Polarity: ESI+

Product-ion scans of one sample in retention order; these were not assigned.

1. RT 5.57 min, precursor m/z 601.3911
- 81.0718 / 145
- 82.0717 / 87
- 97.0989 / 130
- 121.0799 / 120
- 125.0935 / 163
- 131.0876 / 108
- 133.0866 / 99
- 137.0930 / 133
- 151.1210 / 90
- 171.0973 / 202
- 177.1150 / 130
- 189.0959 / 96
- 205.0769 / 93
- 215.1331 / 148
- 228.2048 / 99
- 325.2704 / 90
- 427.2689 / 90
- 440.7176 / 90
- 446.2354 / 169
- 457.1876 / 114
- 459.2482 / 117
- 467.2766 / 105
- 476.1749 / 108
- 480.3137 / 90
- 557.3028 / 111
- 568.3871 / 120
- 568.6584 / 99
- 580.3910 / 93
- 581.2927 / 102
- 592.3459 / 126
- 592.8535 / 114
- 597.3588 / 96
- 598.2668 / 133
- 598.3514 / 268
- 599.3422 / 247
- 601.3840 / 1000

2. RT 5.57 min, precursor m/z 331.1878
- 84.0828 / 94
- 95.0854 / 69
- 97.0617 / 66
- 101.0684 / 59
- 107.0854 / 48
- 111.0778 / 46
- 115.0753 / 46
- 133.0994 / 51
- 139.0350 / 46
- 150.0936 / 48
- 157.0870 / 56
- 167.0697 / 66
- 175.1364 / 59
- 176.0375 / 74
- 184.1223 / 46
- 187.1055 / 59
- 189.1081 / 54
- 207.2028 / 48
- 211.0556 / 56
- 225.1330 / 87
- 227.2573 / 51
- 233.0871 / 48
- 244.0967 / 54
- 263.0700 / 56
- 276.8710 / 84
- 277.2489 / 59
- 279.1679 / 54
- 284.2014 / 87
- 285.1747 / 48
- 289.1269 / 54
- 290.1556 / 48
- 294.3148 / 69
- 295.2309 / 82
- 313.2046 / 97
- 326.9645 / 56
- 331.1888 / 1000

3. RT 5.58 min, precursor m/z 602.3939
- 89.0576 / 291
- 95.0826 / 194
- 105.0646 / 291
- 109.1027 / 327
- 125.0968 / 400
- 134.0931 / 218
- 147.0868 / 267
- 151.1058 / 200
- 161.1011 / 267
- 177.1094 / 200
- 189.1106 / 248
- 227.1267 / 315
- 235.0558 / 200
- 251.1832 / 218
- 270.1588 / 200
- 288.1832 / 206
- 291.2025 / 315
- 306.7439 / 279
- 333.2017 / 358
- 347.1573 / 303
- 399.2380 / 206
- 406.2772 / 218
- 415.2342 / 339
- 425.3426 / 267
- 429.2397 / 285
- 439.3168 / 194
- 525.2898 / 279
- 569.3817 / 206
- 583.3604 / 315
- 585.3828 / 412
- 586.8612 / 206
- 597.3194 / 242
- 599.3341 / 515
- 599.3787 / 1000
- 600.3619 / 576
- 602.3960 / 624

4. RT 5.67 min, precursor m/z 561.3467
- 99.0810 / 130
- 125.0919 / 128
- 133.0826 / 154
- 177.1133 / 139
- 189.0458 / 67
- 203.1935 / 71
- 209.1161 / 69
- 227.1301 / 102
- 227.1692 / 76
- 245.2189 / 160
- 265.1357 / 102
- 291.1988 / 95
- 307.2607 / 234
- 309.2719 / 84
- 348.1506 / 67
- 357.2247 / 82
- 371.1804 / 71
- 377.1489 / 95
- 406.2694 / 89
- 409.3191 / 80
- 427.8976 / 84
- 445.9653 / 78
- 453.2690 / 69
- 474.8446 / 69
- 516.3491 / 67
- 541.3425 / 82
- 541.3781 / 106
- 541.8416 / 95
- 545.3532 / 67
- 558.3445 / 89
- 558.3746 / 141
- 558.8344 / 91
- 559.2255 / 69
- 559.3292 / 480
- 559.3733 / 755
- 561.3398 / 1000

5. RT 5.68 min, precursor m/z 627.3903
- 81.0720 / 82
- 107.0862 / 84
- 109.1076 / 88
- 133.0834 / 179
- 157.1000 / 82
- 177.1118 / 213
- 189.1150 / 95
- 191.1046 / 66
- 215.1212 / 70
- 229.1479 / 89
- 245.2387 / 98
- 279.2303 / 82
- 295.2275 / 66
- 307.2565 / 193
- 321.2378 / 66
- 339.2355 / 73
- 403.2677 / 109
- 415.9708 / 66
- 421.3053 / 66
- 427.3573 / 102
- 512.3449 / 73
- 569.3497 / 64
- 606.3905 / 118
- 607.3394 / 70
- 607.3840 / 198
- 607.8874 / 66
- 624.0298 / 736
- 624.3495 / 188
- 624.3701 / 230
- 624.4214 / 79
- 625.0291 / 152
- 625.2236 / 82
- 625.3282 / 157
- 625.3743 / 371
- 625.8467 / 88
- 627.3810 / 1000

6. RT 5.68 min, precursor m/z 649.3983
- 81.0681 / 70
- 89.0585 / 95
- 93.0687 / 68
- 133.0855 / 143
- 149.0986 / 88
- 164.8530 / 68
- 175.1513 / 70
- 177.1100 / 146
- 183.0821 / 88
- 191.1402 / 76
- 215.1293 / 71
- 239.1482 / 66
- 277.2108 / 119
- 287.0568 / 63
- 307.2633 / 160
- 308.2657 / 73
- 312.6729 / 65
- 323.1981 / 88
- 331.1768 / 63
- 333.1727 / 63
- 341.1981 / 76
- 472.3716 / 73
- 539.9800 / 65
- 611.3722 / 87
- 629.0243 / 85
- 629.3972 / 138
- 629.8948 / 81
- 630.4089 / 105
- 646.3685 / 134
- 646.4146 / 199
- 646.8599 / 95
- 646.9077 / 187
- 647.3792 / 396
- 647.4259 / 282
- 647.8818 / 250
- 649.3934 / 1000

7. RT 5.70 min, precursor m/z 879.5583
- 184.0715 / 45
- 191.1077 / 37
- 227.1938 / 94
- 242.1640 / 32
- 245.1333 / 49
- 253.1473 / 47
- 261.0420 / 32
- 287.1557 / 41
- 289.1783 / 33
- 294.2191 / 32
- 309.2046 / 40
- 323.2651 / 40
- 349.1944 / 43
- 352.2369 / 31
- 399.2361 / 37
- 402.2560 / 31
- 403.2540 / 32
- 467.2014 / 53
- 475.2843 / 45
- 505.2751 / 46
- 563.3315 / 32
- 599.2924 / 37
- 653.8798 / 33
- 691.3760 / 33
- 717.4301 / 34
- 832.9250 / 33
- 866.5067 / 44
- 875.5284 / 49
- 875.6144 / 36
- 875.9747 / 43
- 876.0309 / 83
- 876.5198 / 143
- 877.4749 / 72
- 877.5394 / 79
- 878.0107 / 72
- 879.5683 / 1000

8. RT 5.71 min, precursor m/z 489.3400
- 83.0503 / 48
- 83.0901 / 46
- 87.0488 / 44
- 99.0774 / 42
- 120.0838 / 46
- 121.0941 / 74
- 123.0414 / 45
- 133.0857 / 69
- 135.0987 / 48
- 135.1121 / 39
- 140.0355 / 39
- 145.1005 / 58
- 170.1041 / 39
- 197.1191 / 49
- 207.1837 / 62
- 210.1184 / 42
- 237.2161 / 52
- 275.1812 / 45
- 279.2419 / 52
- 281.2392 / 66
- 307.2621 / 146
- 365.1465 / 44
- 401.1647 / 84
- 417.2506 / 53
- 419.1773 / 74
- 420.1840 / 48
- 441.7829 / 42
- 442.1900 / 96
- 453.3261 / 42
- 460.1923 / 45
- 483.2516 / 52
- 486.3203 / 51
- 487.2626 / 65
- 487.3069 / 117
- 487.3852 / 45
- 489.3410 / 1000

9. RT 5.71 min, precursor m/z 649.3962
- 89.0623 / 171
- 133.0846 / 155
- 153.0899 / 98
- 180.0686 / 93
- 181.1200 / 138
- 184.0753 / 136
- 185.1327 / 95
- 189.1104 / 190
- 215.1223 / 95
- 227.2018 / 171
- 291.1973 / 81
- 307.2690 / 462
- 308.2727 / 169
- 337.2384 / 100
- 353.1351 / 88
- 364.6979 / 88
- 371.2414 / 100
- 387.2119 / 100
- 393.2065 / 105
- 437.2190 / 105
- 458.3449 / 86
- 513.3196 / 112
- 563.3424 / 107
- 629.3917 / 174
- 629.8989 / 162
- 630.3795 / 83
- 640.3630 / 90
- 642.8768 / 86
- 645.8806 / 86
- 646.3647 / 145
- 646.3959 / 260
- 646.8979 / 310
- 647.3730 / 526
- 647.4359 / 341
- 647.8726 / 117
- 649.4010 / 1000

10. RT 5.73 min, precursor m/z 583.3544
- 89.0557 / 60
- 99.0434 / 61
- 109.0993 / 44
- 131.0682 / 64
- 133.0849 / 140
- 150.0796 / 50
- 155.1021 / 46
- 165.1688 / 48
- 167.9468 / 63
- 228.1329 / 48
- 249.1500 / 44
- 277.0485 / 46
- 281.2631 / 57
- 307.2657 / 317
- 308.2736 / 109
- 318.2206 / 46
- 321.2443 / 90
- 401.2894 / 49
- 437.2337 / 72
- 443.7765 / 56
- 466.3098 / 50
- 510.3333 / 71
- 531.3042 / 52
- 558.0128 / 87
- 563.3724 / 63
- 563.8634 / 167
- 580.3421 / 196
- 580.8453 / 127
- 581.3408 / 313
- 581.8438 / 169
- 583.3592 / 1000

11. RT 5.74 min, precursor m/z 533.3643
- 83.0818 / 40
- 85.0649 / 38
- 95.0862 / 64
- 97.0992 / 61
- 111.0777 / 42
- 123.0414 / 58
- 125.0943 / 69
- 133.0830 / 110
- 135.1151 / 63
- 147.1141 / 49
- 157.0887 / 56
- 171.1004 / 48
- 177.1113 / 46
- 181.0933 / 38
- 207.0949 / 58
- 212.1954 / 41
- 213.1104 / 74
- 245.1625 / 41
- 249.1543 / 38
- 263.2356 / 84
- 270.1561 / 40
- 273.2234 / 61
- 307.2628 / 212
- 308.2672 / 61
- 397.2367 / 43
- 438.2187 / 40
- 475.2757 / 42
- 513.3203 / 61
- 513.3705 / 45
- 527.3141 / 56
- 527.7703 / 58
- 530.2484 / 43
- 531.2497 / 80
- 531.3171 / 78
- 531.3715 / 106
- 533.3661 / 1000

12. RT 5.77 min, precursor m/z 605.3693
- 81.0709 / 31
- 83.0838 / 34
- 87.0415 / 27
- 89.0591 / 33
- 90.0617 / 35
- 133.0866 / 65
- 166.0884 / 32
- 177.1138 / 45
- 215.1267 / 27
- 219.1289 / 29
- 237.1377 / 37
- 265.1605 / 26
- 277.0950 / 27
- 307.2628 / 322
- 308.2688 / 81
- 309.2812 / 37
- 321.2350 / 31
- 338.2657 / 33
- 438.2476 / 29
- 445.3199 / 35
- 523.3550 / 26
- 542.2242 / 29
- 585.3813 / 53
- 585.8777 / 31
- 586.3691 / 30
- 602.3586 / 145
- 602.3967 / 64
- 602.6700 / 29
- 602.8566 / 112
- 603.3551 / 146
- 603.4030 / 123
- 603.8554 / 49
- 605.3702 / 1000

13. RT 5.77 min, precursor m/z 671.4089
- 93.0685 / 75
- 133.0844 / 174
- 161.1326 / 51
- 177.1111 / 80
- 215.1320 / 127
- 258.1585 / 48
- 265.1154 / 61
- 286.1348 / 46
- 307.2608 / 230
- 308.2687 / 98
- 325.2656 / 48
- 327.3071 / 45
- 333.2051 / 48
- 339.2692 / 50
- 367.2390 / 49
- 372.1527 / 46
- 466.2692 / 48
- 468.3296 / 48
- 481.2637 / 76
- 517.2467 / 49
- 639.4596 / 49
- 651.4105 / 152
- 651.9154 / 128
- 652.4047 / 119
- 652.9212 / 48
- 654.3766 / 51
- 655.4208 / 45
- 657.4125 / 44
- 659.4634 / 46
- 667.9087 / 58
- 668.4003 / 348
- 668.8980 / 159
- 669.4003 / 242
- 669.8948 / 133
- 671.4084 / 1000

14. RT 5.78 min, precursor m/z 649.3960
- 83.0864 / 37
- 89.0596 / 132
- 121.0743 / 41
- 125.0976 / 53
- 153.1316 / 39
- 157.0707 / 37
- 177.1391 / 39
- 199.1373 / 77
- 233.1427 / 37
- 245.2340 / 65
- 251.0797 / 48
- 251.1590 / 38
- 263.2308 / 87
- 279.2229 / 66
- 307.2618 / 281
- 308.2698 / 37
- 393.2432 / 41
- 421.2146 / 46
- 481.2500 / 38
- 515.7826 / 47
- 516.2979 / 36
- 526.9690 / 38
- 629.3917 / 89
- 629.8920 / 104
- 630.4116 / 95
- 631.4037 / 50
- 645.4181 / 63
- 645.8657 / 63
- 646.4064 / 138
- 646.8920 / 138
- 647.3989 / 179
- 649.3961 / 1000

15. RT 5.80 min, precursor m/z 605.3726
- 89.0589 / 109
- 95.0835 / 87
- 133.0850 / 61
- 145.0879 / 65
- 173.0947 / 44
- 207.0558 / 47
- 215.1246 / 49
- 225.1463 / 40
- 245.2244 / 45
- 263.2335 / 55
- 289.1462 / 65
- 307.2639 / 354
- 308.2421 / 37
- 308.2729 / 78
- 353.2089 / 43
- 393.2165 / 53
- 427.3712 / 37
- 461.2764 / 38
- 483.2940 / 48
- 525.2820 / 43
- 583.3527 / 38
- 584.3858 / 37
- 585.3842 / 38
- 585.8717 / 82
- 586.3829 / 56
- 593.3849 / 57
- 597.4028 / 43
- 600.2264 / 39
- 602.3630 / 362
- 602.8317 / 51
- 602.8627 / 129
- 603.1907 / 37
- 603.3516 / 150
- 603.4117 / 221
- 603.8354 / 76
- 605.3671 / 1000

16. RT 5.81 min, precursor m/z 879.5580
- 89.0595 / 31
- 131.0676 / 21
- 133.0908 / 28
- 139.0116 / 21
- 175.0950 / 33
- 177.1086 / 20
- 177.1277 / 21
- 183.1105 / 16
- 307.2649 / 52
- 358.2114 / 16
- 480.2366 / 19
- 525.2817 / 17
- 544.7047 / 16
- 549.3160 / 17
- 581.3144 / 19
- 673.8968 / 18
- 704.3060 / 17
- 711.3965 / 16
- 732.4220 / 17
- 753.3516 / 17
- 781.4711 / 20
- 781.5377 / 32
- 782.5399 / 18
- 843.9691 / 17
- 872.5545 / 16
- 875.4528 / 17
- 875.5345 / 33
- 875.6090 / 27
- 875.9918 / 35
- 876.5274 / 52
- 876.6005 / 23
- 877.0095 / 22
- 877.4754 / 75
- 877.5438 / 117
- 877.6304 / 17
- 879.5669 / 1000

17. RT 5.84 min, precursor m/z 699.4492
- 89.0586 / 187
- 101.0579 / 71
- 107.0890 / 78
- 135.1178 / 71
- 189.1152 / 71
- 193.0985 / 65
- 197.0773 / 73
- 227.1326 / 60
- 245.1392 / 60
- 251.0877 / 64
- 255.1801 / 56
- 259.1613 / 67
- 261.1248 / 67
- 312.1993 / 56
- 319.2310 / 73
- 337.2466 / 73
- 338.1005 / 58
- 352.7342 / 58
- 359.6684 / 65
- 375.1939 / 67
- 377.9955 / 67
- 392.6882 / 62
- 419.2313 / 73
- 426.2022 / 58
- 589.2820 / 65
- 604.3748 / 83
- 660.3655 / 73
- 669.4010 / 58
- 677.3738 / 58
- 680.3967 / 80
- 687.3669 / 71
- 695.9058 / 113
- 696.3971 / 156
- 697.4243 / 465
- 697.8885 / 82
- 699.4411 / 1000

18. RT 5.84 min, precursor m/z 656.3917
- 89.0605 / 156
- 96.0881 / 98
- 119.0864 / 159
- 133.0992 / 223
- 149.1024 / 116
- 161.0917 / 136
- 165.1608 / 142
- 171.0937 / 110
- 209.1199 / 107
- 215.1214 / 173
- 227.1307 / 121
- 241.1628 / 225
- 245.1409 / 202
- 271.1487 / 127
- 299.1867 / 107
- 307.2622 / 228
- 315.2052 / 127
- 325.2761 / 107
- 412.3060 / 98
- 416.2452 / 92
- 442.3136 / 92
- 449.2731 / 113
- 451.3259 / 249
- 453.7104 / 139
- 465.2664 / 92
- 478.2346 / 101
- 504.2679 / 95
- 522.3404 / 118
- 561.3712 / 124
- 561.3995 / 95
- 644.8546 / 95
- 646.8456 / 104
- 653.3796 / 546
- 654.3594 / 286
- 654.4166 / 384
- 656.3990 / 1000

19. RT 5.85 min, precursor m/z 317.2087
- 79.0546 / 61
- 105.0694 / 42
- 109.0600 / 51
- 109.1012 / 61
- 111.0355 / 51
- 123.1257 / 63
- 135.1163 / 82
- 149.0877 / 40
- 159.1197 / 42
- 171.0318 / 54
- 189.1275 / 44
- 201.1336 / 42
- 230.0412 / 65
- 266.1414 / 75
- 269.0919 / 42
- 273.2197 / 77
- 297.1172 / 86
- 298.1728 / 37
- 306.1350 / 44
- 315.1989 / 65
- 317.2101 / 1000

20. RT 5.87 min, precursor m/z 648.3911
- 89.0571 / 132
- 133.0849 / 168
- 196.0914 / 74
- 223.1292 / 107
- 225.1069 / 90
- 227.0963 / 82
- 233.0738 / 71
- 241.1588 / 71
- 245.1484 / 88
- 247.0797 / 74
- 323.2596 / 193
- 324.2585 / 95
- 369.2104 / 84
- 435.2482 / 71
- 457.3250 / 103
- 466.0057 / 76
- 471.3128 / 88
- 475.3389 / 113
- 490.3180 / 71
- 569.3096 / 97
- 579.3090 / 88
- 606.8637 / 113
- 613.4197 / 71
- 615.3746 / 105
- 630.4055 / 109
- 631.3854 / 151
- 631.4330 / 99
- 637.3946 / 139
- 638.4066 / 158
- 644.8707 / 103
- 645.3637 / 277
- 645.4238 / 288
- 645.4858 / 71
- 645.8804 / 237
- 646.3973 / 288
- 648.3879 / 1000

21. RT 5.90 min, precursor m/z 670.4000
- 133.0854 / 104
- 135.1144 / 88
- 151.1095 / 100
- 175.1102 / 106
- 177.1141 / 90
- 184.0767 / 82
- 189.1206 / 80
- 199.1141 / 78
- 226.0706 / 86
- 259.1505 / 80
- 293.2100 / 82
- 299.1567 / 94
- 307.2627 / 150
- 308.2660 / 114
- 313.2041 / 74
- 324.2701 / 78
- 357.1851 / 90
- 368.2210 / 118
- 377.2301 / 76
- 397.2113 / 74
- 429.2888 / 86
- 431.7300 / 82
- 456.2668 / 100
- 483.3570 / 76
- 489.3455 / 80
- 588.0170 / 78
- 627.3975 / 92
- 649.3854 / 76
- 659.4077 / 84
- 667.3797 / 274
- 667.4066 / 316
- 667.9125 / 182
- 668.3911 / 196
- 668.4307 / 120
- 668.8943 / 86
- 670.3987 / 1000

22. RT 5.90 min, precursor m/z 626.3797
- 107.0839 / 38
- 125.0962 / 23
- 133.0954 / 18
- 229.9233 / 24
- 244.9350 / 19
- 245.9386 / 21
- 254.1364 / 23
- 267.9362 / 29
- 269.9362 / 18
- 279.2307 / 21
- 288.9249 / 24
- 290.9398 / 18
- 292.9207 / 24
- 323.2540 / 35
- 324.2588 / 23
- 332.9469 / 30
- 335.2005 / 18
- 352.9623 / 30
- 353.9506 / 21
- 394.9731 / 32
- 413.9804 / 20
- 416.9682 / 24
- 477.9917 / 20
- 540.0069 / 36
- 541.0052 / 83
- 542.0073 / 26
- 559.0202 / 21
- 622.0317 / 71
- 623.0317 / 1000
- 623.3633 / 95
- 623.4207 / 21
- 623.8453 / 30
- 624.0329 / 368
- 624.3807 / 26
- 624.4392 / 19
- 626.3777 / 239

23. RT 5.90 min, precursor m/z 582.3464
- 89.0594 / 125
- 119.0862 / 131
- 145.0847 / 92
- 177.1084 / 83
- 183.1405 / 79
- 199.1395 / 107
- 207.0525 / 74
- 228.9125 / 83
- 241.1434 / 101
- 251.0804 / 85
- 263.2397 / 105
- 277.1694 / 116
- 278.1041 / 77
- 278.1999 / 79
- 279.2320 / 116
- 287.0240 / 136
- 291.1519 / 112
- 307.2600 / 309
- 309.2770 / 88
- 321.2364 / 120
- 323.2581 / 593
- 325.2584 / 79
- 350.1823 / 81
- 367.2867 / 140
- 409.7316 / 81
- 435.2621 / 116
- 475.2906 / 74
- 565.2880 / 90
- 567.3503 / 74
- 571.3523 / 96
- 579.3431 / 613
- 579.4109 / 123
- 579.8344 / 197
- 580.3191 / 298
- 580.8250 / 88
- 582.3461 / 1000

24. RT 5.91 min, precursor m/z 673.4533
- 89.0570 / 23
- 125.0943 / 36
- 133.0850 / 61
- 177.1111 / 37
- 179.1183 / 19
- 199.1102 / 20
- 201.1095 / 22
- 203.1032 / 44
- 213.1203 / 20
- 215.1293 / 33
- 223.1321 / 23
- 227.1325 / 21
- 261.1802 / 22
- 265.1409 / 27
- 267.1573 / 27
- 307.2636 / 59
- 308.2611 / 54
- 323.2543 / 31
- 328.2877 / 20
- 387.2009 / 31
- 435.3153 / 19
- 453.3316 / 19
- 465.2959 / 22
- 563.3533 / 31
- 606.4122 / 20
- 629.4159 / 21
- 655.3881 / 22
- 657.4576 / 21
- 669.8912 / 27
- 670.4062 / 301
- 670.9058 / 242
- 671.3382 / 21
- 671.4062 / 297
- 671.9044 / 109
- 673.4498 / 1000

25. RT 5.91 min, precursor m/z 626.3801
- 89.0589 / 39
- 177.1111 / 44
- 212.9147 / 31
- 228.9149 / 29
- 229.9268 / 24
- 243.9398 / 32
- 245.9396 / 43
- 251.2459 / 26
- 254.9271 / 32
- 287.9499 / 29
- 289.9404 / 31
- 290.9355 / 25
- 291.9406 / 24
- 307.2589 / 71
- 323.2549 / 95
- 332.9603 / 31
- 333.1693 / 24
- 333.9508 / 23
- 349.9677 / 24
- 393.9691 / 25
- 394.9757 / 28
- 416.9695 / 26
- 477.9896 / 58
- 478.9935 / 40
- 540.0084 / 31
- 541.0093 / 86
- 616.3825 / 29
- 622.0308 / 61
- 623.0296 / 1000
- 623.3705 / 131
- 623.4221 / 37
- 623.8780 / 25
- 624.0339 / 343
- 624.3603 / 42
- 624.8602 / 27
- 626.3719 / 269

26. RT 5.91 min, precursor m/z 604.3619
- 95.0847 / 53
- 97.0984 / 83
- 133.0847 / 126
- 135.1186 / 83
- 171.0965 / 44
- 183.1345 / 49
- 233.0745 / 101
- 243.1963 / 52
- 251.2399 / 47
- 267.9477 / 60
- 279.2302 / 71
- 295.2230 / 76
- 307.2552 / 87
- 317.2038 / 52
- 317.2484 / 48
- 323.2566 / 288
- 324.2567 / 92
- 339.2019 / 49
- 395.2578 / 52
- 410.3136 / 68
- 415.2625 / 79
- 425.3400 / 217
- 426.3334 / 72
- 555.8504 / 53
- 567.2582 / 56
- 569.4384 / 53
- 583.3698 / 59
- 589.4264 / 49
- 593.8651 / 51
- 601.3494 / 306
- 601.3884 / 181
- 601.8579 / 196
- 602.3521 / 165
- 602.4336 / 81
- 604.3588 / 1000

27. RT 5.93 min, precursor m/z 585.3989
- 97.1042 / 12
- 101.0584 / 9
- 121.0714 / 9
- 133.0853 / 34
- 135.1187 / 12
- 141.1315 / 9
- 157.0737 / 10
- 177.1060 / 12
- 183.1747 / 10
- 189.1278 / 13
- 200.0862 / 11
- 217.1421 / 9
- 227.1256 / 13
- 233.2260 / 13
- 265.2033 / 10
- 283.2146 / 10
- 307.2626 / 36
- 317.1978 / 16
- 319.2344 / 12
- 323.2577 / 28
- 325.2707 / 17
- 327.1912 / 11
- 336.1786 / 15
- 359.1830 / 11
- 373.2891 / 9
- 382.2702 / 11
- 390.2314 / 10
- 430.2570 / 12
- 558.0175 / 17
- 577.3691 / 10
- 582.3510 / 140
- 582.7693 / 12
- 582.8466 / 95
- 583.3470 / 130
- 585.3970 / 1000

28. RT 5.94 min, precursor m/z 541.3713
- 89.0567 / 16
- 95.0864 / 10
- 97.1016 / 11
- 125.0915 / 23
- 147.1118 / 12
- 149.1307 / 10
- 153.1261 / 8
- 177.1134 / 31
- 184.0747 / 8
- 211.1357 / 8
- 217.1505 / 12
- 227.1313 / 17
- 263.1783 / 9
- 279.2220 / 10
- 295.2256 / 11
- 299.1607 / 9
- 307.2588 / 22
- 323.2594 / 38
- 357.2272 / 11
- 371.2393 / 14
- 383.1985 / 10
- 397.2281 / 16
- 427.2626 / 8
- 453.2384 / 9
- 483.2503 / 16
- 487.2100 / 9
- 525.3054 / 15
- 527.3300 / 30
- 531.7399 / 9
- 534.3214 / 8
- 538.3220 / 96
- 538.3733 / 13
- 538.8264 / 116
- 539.3185 / 187
- 539.8274 / 15
- 541.3722 / 1000

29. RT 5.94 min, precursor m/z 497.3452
- 81.0699 / 13
- 89.0546 / 12
- 102.0694 / 15
- 123.1200 / 16
- 125.0004 / 23
- 130.0767 / 11
- 133.0850 / 18
- 157.0991 / 16
- 163.1502 / 10
- 184.0693 / 116
- 185.0766 / 13
- 186.0798 / 11
- 189.0794 / 11
- 199.0944 / 11
- 231.1300 / 12
- 239.1179 / 12
- 267.0808 / 11
- 281.0972 / 11
- 307.2631 / 38
- 311.2477 / 13
- 313.2733 / 11
- 323.2544 / 17
- 328.1865 / 12
- 343.1871 / 14
- 344.6993 / 16
- 385.2058 / 11
- 463.3171 / 12
- 476.3286 / 12
- 478.3617 / 12
- 482.3232 / 18
- 494.2826 / 22
- 494.8021 / 56
- 495.2950 / 53
- 495.3374 / 120
- 495.8334 / 11
- 497.3449 / 1000

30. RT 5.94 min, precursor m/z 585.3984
- 89.0595 / 26
- 99.0415 / 17
- 99.0779 / 21
- 133.0876 / 27
- 155.1068 / 23
- 159.1177 / 16
- 169.1267 / 15
- 175.1025 / 19
- 177.1155 / 34
- 215.1306 / 22
- 215.1921 / 17
- 227.1340 / 19
- 233.0723 / 18
- 239.1447 / 19
- 279.2298 / 55
- 289.1477 / 18
- 291.2012 / 16
- 294.2156 / 23
- 297.1338 / 17
- 307.2671 / 69
- 309.2768 / 16
- 319.2664 / 16
- 323.2596 / 60
- 328.1985 / 26
- 395.2596 / 17
- 398.2884 / 18
- 409.2698 / 19
- 455.2675 / 24
- 558.0241 / 23
- 582.3467 / 264
- 582.8480 / 202
- 583.2729 / 23
- 583.3535 / 152
- 583.6982 / 16
- 583.8576 / 51
- 585.3972 / 1000
